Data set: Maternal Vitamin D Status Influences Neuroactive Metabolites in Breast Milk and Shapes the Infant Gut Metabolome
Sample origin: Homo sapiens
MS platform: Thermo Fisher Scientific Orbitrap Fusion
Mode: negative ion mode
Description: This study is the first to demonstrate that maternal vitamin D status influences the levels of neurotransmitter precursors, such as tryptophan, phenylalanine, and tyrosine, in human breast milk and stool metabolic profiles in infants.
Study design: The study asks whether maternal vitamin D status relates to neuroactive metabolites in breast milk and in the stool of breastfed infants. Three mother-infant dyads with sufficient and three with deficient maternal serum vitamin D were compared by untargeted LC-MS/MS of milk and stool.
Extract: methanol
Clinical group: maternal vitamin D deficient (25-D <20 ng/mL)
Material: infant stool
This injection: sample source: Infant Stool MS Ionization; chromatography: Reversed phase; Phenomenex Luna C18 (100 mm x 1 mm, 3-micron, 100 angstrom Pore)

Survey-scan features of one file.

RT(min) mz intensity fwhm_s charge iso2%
29.22 145.924 2.0e4 6 - -
29.22 132.923 6.0e4 9 - -
29.22 362.957 4.5e4 12 - -
29.23 176.843 5.3e4 9 - -
29.24 116.928 1.2e5 8 - -
29.24 136.892 9.4e4 4 - -
29.24 135.895 3.7e4 18 - -
29.25 429.213 7.8e4 18 - -
29.25 180.840 3.3e4 10 - -
29.25 136.892 8.8e4 6 - -
29.28 353.163 9.7e4 12 1 -
29.28 585.528 8.2e4 10 1 10
29.28 439.306 6.5e4 12 1 -
29.28 194.906 4.1e4 16 - -
29.28 610.390 3.3e4 10 - -
29.28 318.990 3.2e4 14 - -
29.28 325.184 3.0e4 10 1 -
29.28 381.337 2.7e4 8 1 -
29.28 473.283 2.2e4 7 1 -
29.28 453.271 1.9e4 11 - -
29.28 311.169 1.9e4 12 - -
29.28 449.294 1.8e4 12 - -
29.28 339.200 1.8e4 5 1 -
29.28 337.205 1.5e4 12 1 -
29.28 430.216 1.5e4 14 - -
29.28 299.259 4.5e4 10 1 -
29.28 451.292 1.7e4 12 - -
29.30 132.923 5.8e4 4 - -
29.30 371.153 2.3e4 12 - -
29.32 116.921 2.0e4 46 - -
29.33 301.238 4.2e4 7 1 -
29.33 231.932 2.2e4 14 - -
29.34 136.892 7.2e4 4 - -
29.36 116.928 1.1e5 4 - -
29.36 101.934 2.3e4 6 - -
29.36 132.923 6.8e4 6 - -
29.40 101.934 1.9e4 2 - -
29.42 202.072 1.5e4 6 - -
29.43 362.988 1.8e4 3 - -
29.45 101.934 2.2e4 6 - -
29.45 362.947 1.6e4 8 - -
29.45 136.892 9.9e4 10 - -
29.45 362.983 6.5e4 14 - -
29.45 178.843 6.4e4 31 - -
29.45 178.840 4.8e4 30 - -
29.45 318.968 4.0e4 8 - -
29.45 180.840 4.0e4 21 - -
29.45 428.317 2.0e4 5 1 -
29.45 394.332 1.6e4 4 1 -
29.46 100.934 1.2e5 10 - -
29.46 132.923 6.1e4 5 - -
29.46 318.990 3.5e4 5 - -
29.49 362.955 8.0e4 8 1 -
29.49 117.019 5.3e4 2 - -
29.49 112.986 4.6e4 8 - -
29.49 509.362 2.4e4 7 1 -
29.51 356.161 4.6e4 2 - -
29.51 362.956 7.3e4 13 - -
29.51 318.969 4.7e4 8 - -
29.51 318.971 4.0e4 5 - -
29.51 364.917 2.6e4 6 - -
29.51 361.037 2.5e4 6 - -
29.51 117.929 2.2e4 8 - -
29.52 320.584 1.5e4 6 - -
29.53 135.895 1.7e4 3 - -
29.54 356.161 2.9e4 4 - -
29.54 101.934 1.5e4 3 - -
29.58 132.923 5.3e4 5 - -
29.59 112.986 2.6e4 7 - -
29.59 101.934 1.8e4 2 1 -
29.60 135.895 2.5e4 8 - -
29.60 194.906 3.5e4 9 - -
29.61 100.934 1.1e5 6 - -
29.61 216.854 1.6e4 9 - -
29.63 318.991 4.2e4 16 - -
29.63 439.306 3.6e4 8 1 -
29.64 379.179 6.3e4 7 1 9
29.64 327.254 2.4e4 6 1 -
29.66 611.544 7.2e4 11 1 -
29.67 136.892 5.9e4 2 - -
29.72 116.921 2.2e4 26 - -
29.73 176.843 4.7e4 4 - -
29.73 117.929 1.6e4 10 - -
29.73 375.293 1.1e5 11 1 5
29.73 132.923 6.2e4 7 - -
29.73 112.986 2.5e4 6 - -
29.73 135.895 2.4e4 10 - -
29.73 231.932 2.0e4 2 - -
29.73 101.934 2.0e4 3 1 -
29.73 145.924 1.9e4 6 - -
29.74 318.969 3.8e4 14 - -
29.77 202.071 1.8e4 11 - -
29.79 362.983 7.0e4 13 - -
29.79 362.958 6.0e4 6 - -
29.79 132.923 5.6e4 2 - -
29.79 101.934 1.8e4 5 - -
29.81 362.987 2.7e4 4 - -
29.81 100.934 5.1e4 2 - -
29.82 361.037 1.7e4 5 - -
29.84 132.923 5.2e4 7 - -
